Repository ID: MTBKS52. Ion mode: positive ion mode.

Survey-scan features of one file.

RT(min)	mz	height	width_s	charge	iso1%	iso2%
0.48	156.965	8.1e0	6	-	-	-
0.49	100.935	6.1e0	6	-	-	-
0.51	139.027	1.0e1	6	-	-	-
0.53	117.940	2.2e1	10	-	-	-
0.53	143.962	1.9e1	5	-	-	-
0.56	142.963	1.4e1	4	-	-	-
0.57	106.993	5.5e0	2	-	-	-
0.60	113.969	4.6e1	11	-	-	-
0.60	128.955	3.4e1	15	1	15	-
0.63	145.937	2.4e1	7	-	-	-
0.63	135.947	1.6e1	6	-	-	-
0.65	107.958	9.1e0	4	-	-	-
0.69	147.053	6.8e0	4	-	-	-
0.70	526.865	5.0e1	3	-	-	-
0.70	412.895	4.8e1	3	-	-	-
0.70	105.009	4.4e1	4	-	-	-
0.70	644.801	4.1e1	2	-	-	-
0.70	123.045	3.6e1	3	-	-	-
0.70	529.840	3.1e1	3	-	-	-
0.70	116.990	2.9e1	3	-	-	-
0.70	557.817	2.9e1	3	-	-	-
0.70	243.015	1.9e1	3	-	-	-
0.70	786.738	1.7e1	3	-	-	-
0.70	160.996	7.1e0	4	-	-	-
0.71	269.943	5.3e1	3	-	-	-
0.71	100.028	4.6e1	4	-	-	-
0.71	701.730	4.4e1	2	-	-	-
0.71	443.848	3.5e1	3	-	-	-
0.71	700.715	3.3e1	3	-	-	-
0.71	152.036	2.5e1	4	-	-	-
0.71	115.996	2.5e1	4	-	-	-
0.71	499.860	2.1e1	3	-	-	-
0.71	130.022	2.1e1	3	-	-	-
0.71	453.867	1.8e1	3	-	-	-
0.72	296.931	4.4e1	3	-	-	-
0.72	117.946	4.3e1	4	-	-	-
0.72	300.882	4.3e1	3	-	-	-
0.72	133.002	4.0e1	3	-	-	-
0.72	442.844	2.8e1	4	-	-	-
0.72	298.933	2.0e1	4	-	-	-
0.72	367.849	1.4e1	4	-	-	-
0.77	982.480	4.8e1	3	-	-	-
0.78	1360.253	4.8e1	3	-	-	-
0.78	1376.233	4.8e1	3	-	-	-
0.79	782.562	5.3e1	3	-	-	-
0.79	1688.077	4.1e1	3	-	-	-
0.79	1275.306	5.2e1	3	-	-	-
0.79	1006.423	4.7e1	2	-	-	-
0.79	1410.229	4.5e1	3	-	-	-
0.79	938.469	3.8e1	4	-	-	-
0.83	176.889	3.4e1	3	-	-	-
0.84	298.979	5.4e1	3	-	-	-
0.86	294.000	9.1e0	3	-	-	-
0.87	366.858	1.5e1	4	-	-	-
0.88	118.089	3.1e1	3	-	-	-
0.90	249.029	4.5e1	4	-	-	-
0.93	161.092	5.4e1	3	-	-	-
0.94	134.047	3.8e1	6	-	-	-
0.95	109.032	5.4e1	3	-	-	-
0.95	441.068	5.2e1	3	-	-	-
0.95	867.703	4.5e1	3	-	-	-
0.95	219.096	3.7e1	3	-	-	-
0.95	382.300	3.5e1	4	-	-	-
0.95	115.041	2.9e1	4	-	-	-
0.95	697.162	2.7e1	3	-	-	-
0.96	514.082	4.3e1	4	-	-	-
0.96	307.090	3.4e1	3	-	-	-
0.96	204.084	3.1e1	3	-	-	-
0.96	115.045	2.2e1	5	-	-	-
0.96	217.124	3.5e1	3	-	-	-
0.96	777.051	2.4e1	5	-	-	-
0.96	382.685	2.1e1	4	-	-	-
0.97	797.058	4.3e1	3	-	-	-
0.97	354.083	2.9e1	4	-	-	-
0.97	273.065	1.1e1	4	-	-	-
0.98	776.038	3.9e1	3	-	-	-
0.98	397.020	3.4e1	3	-	-	-
0.98	432.988	3.4e1	4	-	-	-
0.98	305.991	3.2e1	3	-	-	-
0.98	409.988	2.6e1	8	-	-	-
0.98	875.009	1.4e1	4	-	-	-
1.00	494.982	4.8e1	7	-	-	-
1.00	499.078	3.6e1	2	-	-	-
1.01	247.039	4.7e1	4	-	-	-
1.01	118.087	4.2e1	4	-	-	-
1.01	138.056	1.6e1	6	-	-	-
1.03	116.073	1.1e1	3	-	-	-
1.06	177.954	1.0e1	3	-	-	-
1.07	205.950	2.9e1	6	-	-	-
1.07	230.983	3.5e1	9	-	-	-
1.10	231.962	1.7e1	5	-	-	-
1.10	367.994	1.4e1	5	-	-	-
1.11	185.007	4.9e1	10	-	-	-
1.11	320.964	1.0e1	4	-	-	-
1.12	157.014	3.6e1	6	-	-	-
1.12	323.980	2.4e1	4	-	-	-
1.12	364.965	2.2e1	7	-	-	-
1.12	334.951	2.1e1	6	-	-	-
1.12	158.970	1.2e1	5	-	-	-
1.12	130.972	1.1e1	3	-	-	-
1.12	174.901	5.3e0	5	-	-	-
1.13	159.948	1.8e1	3	-	-	-
1.13	111.045	1.1e1	4	-	-	-
1.14	362.983	3.3e1	6	-	-	-
1.14	105.108	9.5e0	4	-	-	-
1.15	143.959	9.1e0	4	-	-	-
1.15	274.972	6.0e0	5	-	-	-
1.17	276.112	3.0e1	6	-	-	-
1.18	115.043	1.2e1	6	-	-	-
1.18	573.037	9.7e0	6	-	-	-
1.19	127.037	1.4e1	5	-	-	-
1.19	433.000	8.1e0	3	-	-	-
1.19	269.964	7.1e0	5	-	-	-
1.20	383.053	3.1e1	5	-	-	-
1.20	410.990	1.5e1	4	-	-	-
1.20	128.951	1.4e1	6	-	-	-
1.20	175.018	1.1e1	3	-	-	-
1.21	114.974	9.6e0	8	-	-	-
1.21	217.949	9.1e0	4	-	-	-
1.23	434.991	8.0e0	2	-	-	-
1.23	102.062	7.1e0	5	-	-	-
1.23	113.969	2.6e1	18	-	-	-
1.24	139.028	1.0e1	4	-	-	-
1.25	112.960	6.1e0	2	-	-	-
1.25	282.052	5.1e0	5	-	-	-
1.26	193.925	9.0e0	6	-	-	-
1.27	158.964	3.1e1	4	-	-	-
1.27	185.948	6.1e0	2	-	-	-
1.28	275.981	2.6e1	8	-	-	-
1.28	169.981	9.1e0	5	-	-	-
1.29	152.060	2.6e1	7	-	-	-
1.29	118.943	9.1e0	5	-	-	-
1.29	282.052	5.1e0	5	-	-	-
1.30	219.096	2.7e1	3	-	-	-
1.30	136.065	2.0e1	3	-	-	-
1.30	107.958	6.1e0	7	-	-	-
1.31	101.028	2.6e1	3	-	-	-
1.31	127.044	1.5e1	5	-	-	-
1.31	115.047	1.3e1	10	-	-	-
1.33	161.092	4.2e1	5	-	-	-
1.33	261.046	2.6e1	5	-	-	-
1.33	287.114	5.1e0	4	-	-	-
1.34	124.039	1.6e1	6	-	-	-
1.34	494.992	8.1e0	4	-	-	-
1.34	157.012	1.7e1	6	-	-	-
1.34	117.939	1.5e1	5	-	-	-
1.34	186.003	1.3e1	4	-	-	-
1.36	158.965	3.5e1	11	-	-	-
1.36	148.060	1.9e1	5	-	-	-
1.37	128.954	3.1e1	15	-	-	-
1.37	365.079	3.0e1	4	-	-	-
1.37	130.056	1.4e1	3	-	-	-
1.37	143.039	1.2e1	4	-	-	-
1.37	143.963	1.1e1	7	-	-	-
1.38	113.971	2.9e1	4	-	-	-
1.38	118.948	7.1e0	4	-	-	-
1.39	308.076	9.0e0	6	-	-	-
1.40	130.969	2.5e1	6	-	-	-
1.40	261.054	2.0e1	3	-	-	-
1.40	166.999	9.1e0	3	-	-	-
1.40	242.980	2.8e1	4	-	-	-
1.42	104.060	2.1e1	4	-	-	-
1.42	152.057	1.0e1	4	-	-	-
1.42	134.041	8.2e0	4	-	-	-
1.42	156.971	5.1e0	4	-	-	-
1.42	139.968	5.1e0	3	-	-	-
1.43	146.940	5.1e0	4	-	-	-
1.44	141.961	5.2e1	15	-	-	-
1.45	320.139	8.1e0	4	-	-	-
1.46	365.087	1.8e1	6	-	-	-
1.47	320.128	2.5e1	4	-	-	-
1.47	373.942	6.1e0	6	-	-	-
1.48	462.951	4.7e1	2	-	-	-
1.48	125.028	4.5e1	3	-	-	-
1.48	461.949	4.1e1	2	-	-	-
1.48	137.053	1.8e1	3	-	-	-
1.49	405.953	4.7e1	2	-	-	-
1.49	143.034	4.4e1	3	-	-	-
1.49	113.029	4.4e1	3	-	-	-
1.49	222.058	4.3e1	3	-	-	-
1.49	257.939	2.3e1	4	-	-	-
1.50	113.025	5.2e1	3	-	-	-
1.51	115.043	8.1e0	3	-	-	-
1.51	230.983	4.6e1	5	-	-	-
1.51	322.071	3.9e1	6	-	-	-
1.51	147.033	3.8e1	3	-	-	-
1.51	408.999	3.5e1	2	-	-	-
1.51	391.958	3.2e1	4	-	-	-
1.51	451.957	1.2e1	5	-	-	-
1.52	335.926	2.3e1	3	-	-	-
1.52	116.069	7.2e0	3	-	-	-
1.52	339.084	6.1e0	4	-	-	-
1.53	229.145	3.5e1	4	-	-	-
1.54	263.949	3.4e1	6	-	-	-
1.54	229.149	3.4e1	6	-	-	-
1.56	104.115	9.0e0	4	-	-	-
1.58	128.955	3.2e1	8	-	-	-
1.58	406.117	5.1e0	3	-	-	-
1.59	129.026	2.2e1	3	-	-	-
1.60	291.946	1.2e1	3	-	-	-
1.60	114.969	1.2e1	7	-	-	-
1.61	115.044	5.1e0	4	-	-	-
1.62	130.972	3.0e1	3	1	7	-
1.62	130.049	2.0e1	5	-	-	-
1.63	130.054	2.5e1	7	-	-	-
1.64	228.963	3.7e1	4	-	-	-
1.65	365.081	1.2e1	7	-	-	-
1.65	215.930	9.1e0	4	-	-	-
1.65	169.012	5.1e0	4	-	-	-
1.66	213.964	9.1e0	4	-	-	-
1.67	223.065	5.1e0	3	-	-	-
1.68	275.985	8.6e0	5	-	-	-
1.68	148.054	5.1e0	5	-	-	-
1.71	135.947	9.1e0	3	-	-	-
1.72	128.953	3.3e1	6	-	-	-
1.72	365.085	1.4e1	7	-	-	-
1.72	185.003	7.1e0	4	-	-	-
1.73	163.936	6.1e0	5	-	-	-
1.73	117.937	1.4e1	7	-	-	-
1.74	115.968	7.1e0	5	-	-	-
1.74	241.885	5.1e0	4	-	-	-
1.75	158.964	5.4e1	14	-	-	-
1.75	128.956	3.6e1	6	-	-	-
1.75	322.072	2.6e1	7	-	-	-
1.75	102.092	9.1e0	5	-	-	-
1.75	143.043	4.6e0	2	-	-	-
1.76	127.038	6.1e0	7	-	-	-
1.77	102.097	7.7e0	6	-	-	-
1.77	297.081	6.1e0	4	-	-	-
1.78	145.931	2.0e1	4	-	-	-
1.79	143.964	2.2e1	6	-	-	-
1.80	135.947	7.1e0	5	-	-	-
1.82	186.955	1.7e1	10	-	-	-
1.83	185.010	1.4e1	5	-	-	-
1.83	365.096	9.1e0	4	-	-	-
1.83	111.033	8.1e0	8	-	-	-
1.83	114.071	5.1e0	5	-	-	-
1.84	212.051	1.3e1	4	-	-	-
1.84	348.061	1.1e1	6	-	-	-
1.84	172.065	1.1e1	4	-	-	-
1.84	184.997	1.0e1	2	-	-	-
1.85	148.066	1.0e1	5	-	-	-
1.86	115.045	8.2e0	3	-	-	-
1.86	158.005	6.5e0	5	-	-	-
1.87	112.958	9.1e0	5	-	-	-
1.87	127.042	5.1e0	7	-	-	-
1.89	269.558	8.1e0	3	-	-	-
1.89	307.563	5.2e1	4	-	-	-
1.90	123.047	5.3e1	3	-	-	-
1.90	289.964	4.7e1	3	-	-	-
1.90	183.083	4.2e1	3	-	-	-
1.90	119.051	3.7e1	2	-	-	-
1.90	486.088	1.1e1	3	-	-	-
1.92	189.955	3.6e1	5	-	-	-
1.92	241.149	3.1e1	6	-	-	-
1.92	188.989	1.2e1	3	-	-	-
1.92	129.042	6.1e0	4	-	-	-
1.93	113.968	4.1e1	10	-	-	-
1.93	550.205	4.7e0	3	-	-	-
1.94	241.155	2.6e1	6	-	-	-
1.94	112.051	4.6e0	4	-	-	-
1.94	139.022	1.1e1	5	-	-	-
1.94	116.078	6.1e0	4	-	-	-
1.95	118.089	9.0e0	5	-	-	-
1.96	130.969	3.4e1	24	-	-	-
1.96	110.020	5.1e0	7	-	-	-
1.96	102.062	4.7e0	4	-	-	-
1.98	128.957	3.3e1	15	-	-	-
1.99	260.151	2.2e1	2	-	-	-
2.00	149.957	6.1e0	4	-	-	-
2.00	157.034	6.1e0	3	-	-	-
2.02	139.027	1.1e1	5	-	-	-
2.02	102.016	6.1e0	5	-	-	-
2.03	175.050	6.5e0	3	-	-	-
2.04	165.061	6.1e0	5	-	-	-
2.05	114.971	1.3e1	7	-	-	-
2.05	116.075	2.2e1	6	-	-	-
2.07	133.108	4.3e1	2	-	-	-
2.08	110.023	6.1e0	4	-	-	-
2.08	281.040	5.1e0	4	-	-	-
2.09	156.982	7.1e0	4	-	-	-
2.09	115.965	6.1e0	3	-	-	-
2.09	126.965	6.1e0	5	-	-	-
2.10	156.970	6.1e0	4	-	-	-
2.11	143.960	9.5e0	3	-	-	-
2.11	169.976	7.1e0	3	-	-	-
2.11	229.148	1.7e1	3	-	-	-
2.16	113.969	4.6e1	8	-	-	-
2.16	102.030	6.1e0	4	-	-	-
2.16	297.050	5.1e0	3	-	-	-
2.17	208.950	5.1e0	2	-	-	-
2.21	155.005	7.1e0	4	-	-	-
2.21	110.021	5.1e0	4	-	-	-
2.22	281.034	5.1e0	3	-	-	-
2.22	130.969	4.8e1	21	-	-	-
2.22	111.984	1.4e1	5	-	-	-
2.22	143.958	1.1e1	3	-	-	-
2.22	115.968	1.0e1	6	-	-	-
2.22	102.021	5.1e0	4	-	-	-
2.23	113.967	4.8e1	6	-	-	-
2.23	142.960	5.1e0	7	-	-	-
2.24	186.959	1.7e1	3	-	-	-
2.25	111.031	1.3e1	5	-	-	-
2.27	194.114	5.1e0	4	-	-	-
2.27	275.096	3.3e1	2	-	-	-
2.28	141.962	5.3e1	53	-	-	-
2.28	139.029	6.2e0	5	-	-	-
2.29	203.138	3.1e1	3	-	-	-
2.29	111.023	1.9e1	13	-	-	-
2.30	169.979	9.5e0	4	-	-	-
2.30	117.935	9.1e0	17	-	-	-
2.30	126.959	5.1e0	6	-	-	-
2.31	112.959	9.5e0	4	-	-	-
2.32	110.023	8.1e0	5	-	-	-
2.33	145.936	1.2e1	4	-	-	-
2.33	100.513	7.1e0	9	-	-	-
2.33	130.015	5.1e0	5	-	-	-
2.35	120.087	5.1e0	3	-	-	-
2.38	186.951	2.2e1	4	-	-	-
2.38	143.962	6.5e0	7	-	-	-
2.38	100.511	5.1e0	8	-	-	-
2.38	162.018	6.1e0	4	-	-	-
2.39	314.168	1.5e1	5	-	-	-
2.39	102.099	8.5e0	8	-	-	-
2.39	156.969	6.1e0	6	-	-	-
2.40	115.970	1.3e1	8	-	-	-
2.41	111.029	1.9e1	6	-	-	-
2.42	102.015	7.1e0	7	-	-	-
2.42	159.964	7.1e0	5	-	-	-
2.46	112.018	8.4e0	8	-	-	-
2.47	112.962	1.1e1	5	-	-	-
2.49	117.940	1.0e1	15	-	-	-
2.50	143.965	6.4e0	5	-	-	-
2.50	149.948	5.1e0	3	-	-	-
2.51	139.031	8.1e0	4	-	-	-
2.52	145.930	1.5e1	4	-	-	-
2.55	130.969	4.9e1	9	-	-	-
2.55	143.956	8.3e0	4	-	-	-
2.56	100.513	6.5e0	6	-	-	-
2.58	131.053	3.0e1	5	-	-	-
2.58	149.059	1.4e1	2	-	-	-
2.59	186.956	2.1e1	5	-	-	-
2.59	102.094	8.1e0	8	-	-	-
2.60	114.972	9.1e0	4	-	-	-
2.60	129.038	7.1e0	6	-	-	-
2.61	111.025	2.0e1	6	-	-	-
2.62	344.066	2.7e1	3	-	-	-
2.62	338.089	1.8e1	3	-	-	-
2.63	434.135	3.9e1	8	-	-	-
2.66	111.993	1.0e1	10	-	-	-
2.67	137.026	8.3e0	2	-	-	-
2.68	217.100	2.2e1	4	-	-	-
2.68	130.063	7.1e0	4	-	-	-
2.70	170.049	5.1e0	2	-	-	-
2.71	186.954	2.6e1	12	-	-	-
2.71	182.960	8.1e0	6	-	-	-
2.71	100.511	6.1e0	5	-	-	-
2.71	115.962	1.5e1	3	-	-	-
2.72	156.980	8.1e0	5	-	-	-
2.72	236.936	5.1e0	7	-	-	-
2.73	202.108	1.1e1	3	-	-	-
2.75	112.964	9.1e0	5	-	-	-
2.76	193.927	6.1e0	4	-	-	-
2.78	115.969	1.2e1	5	-	-	-
2.79	112.021	6.1e0	12	-	-	-
2.80	139.026	1.0e1	6	-	-	-
2.80	117.939	9.1e0	7	-	-	-
2.81	126.965	8.1e0	5	-	-	-
2.81	102.012	6.1e0	4	-	-	-
2.83	101.053	9.1e0	4	-	-	-
2.83	115.977	7.1e0	5	-	-	-
2.85	112.017	9.6e0	6	-	-	-
2.87	112.960	1.4e1	5	-	-	-
2.88	130.007	1.4e1	4	-	-	-
2.90	186.956	2.6e1	5	-	-	-
2.91	113.965	4.9e1	4	-	-	-
2.91	149.024	6.1e0	6	-	-	-
2.93	114.977	1.5e1	5	-	-	-
2.93	229.155	1.2e1	5	-	-	-
2.93	202.947	5.1e0	5	-	-	-
2.97	130.971	4.9e1	22	-	-	-
2.97	169.977	9.1e0	3	-	-	-
2.98	321.076	7.9e0	4	-	-	-
2.99	112.962	9.1e0	4	-	-	-
2.99	143.965	9.1e0	5	-	-	-
2.99	332.197	7.8e0	4	-	-	-
2.99	241.884	6.1e0	3	-	-	-
2.99	110.031	6.1e0	4	-	-	-
2.99	391.258	5.1e0	4	-	-	-
3.01	189.052	9.1e0	2	-	-	-
3.01	165.059	5.1e0	4	-	-	-
3.02	117.939	1.0e1	6	-	-	-
3.02	100.510	7.1e0	8	-	-	-
3.03	236.931	5.1e0	5	-	-	-
3.04	114.972	1.1e1	8	-	-	-
3.04	297.061	6.7e0	5	-	-	-
3.04	128.955	4.4e1	63	-	-	-
3.04	186.954	2.1e1	4	-	-	-
3.06	141.961	3.8e1	10	-	-	-
3.06	159.962	9.1e0	5	-	-	-
